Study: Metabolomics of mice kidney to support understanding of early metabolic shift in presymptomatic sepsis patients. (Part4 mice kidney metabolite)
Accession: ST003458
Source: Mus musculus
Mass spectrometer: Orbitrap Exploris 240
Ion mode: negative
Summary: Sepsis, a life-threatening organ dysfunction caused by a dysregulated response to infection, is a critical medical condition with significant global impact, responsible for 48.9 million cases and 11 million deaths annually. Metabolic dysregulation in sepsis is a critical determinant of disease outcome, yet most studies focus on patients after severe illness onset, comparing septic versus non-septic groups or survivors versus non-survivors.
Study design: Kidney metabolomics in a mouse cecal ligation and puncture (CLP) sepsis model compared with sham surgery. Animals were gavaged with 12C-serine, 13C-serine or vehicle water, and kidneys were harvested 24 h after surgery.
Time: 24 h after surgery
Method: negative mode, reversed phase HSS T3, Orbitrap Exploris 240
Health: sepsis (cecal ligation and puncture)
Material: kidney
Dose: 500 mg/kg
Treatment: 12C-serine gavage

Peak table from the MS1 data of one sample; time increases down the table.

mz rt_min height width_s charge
170.833 4.72 9.7e4 23 -
185.845 4.72 7.5e4 25 -
168.836 4.72 7.0e4 21 -
160.842 4.73 3.7e5 25 -
258.182 4.73 2.9e5 3 1
134.865 4.73 2.4e5 27 -
194.049 4.73 1.7e5 3 -
251.931 4.74 4.6e5 4 -
259.962 4.74 3.5e5 4 -
287.907 4.74 3.1e5 3 -
250.942 4.74 2.7e5 3 -
101.024 4.74 2.5e5 3 -
201.088 4.74 1.7e5 3 -
243.968 4.74 1.6e5 4 1
376.010 4.74 1.5e5 3 -
260.971 4.74 1.3e5 5 -
275.039 4.74 1.2e5 3 -
187.042 4.74 9.9e4 3 -
321.887 4.74 8.8e4 3 -
247.938 4.74 8.7e4 3 -
204.981 4.74 8.3e4 3 -
252.939 4.74 8.2e4 3 -
323.884 4.74 7.7e4 3 -
377.017 4.74 7.0e4 3 -
356.000 4.75 4.8e5 3 1
187.109 4.75 2.8e5 3 -
249.091 4.75 1.8e5 3 -
164.836 4.75 1.3e5 27 -
316.151 4.75 9.3e4 4 -
331.060 4.75 7.8e4 3 -
333.060 4.75 6.6e4 3 -
292.167 4.76 3.5e5 3 1
366.029 4.76 1.9e5 3 -
376.057 4.76 1.8e5 3 -
373.173 4.76 1.1e5 3 -
251.071 4.76 7.2e4 3 -
127.870 4.78 2.7e5 3 -
238.021 4.78 1.9e5 3 -
192.034 4.79 2.8e5 4 -
298.070 4.79 2.2e5 3 -
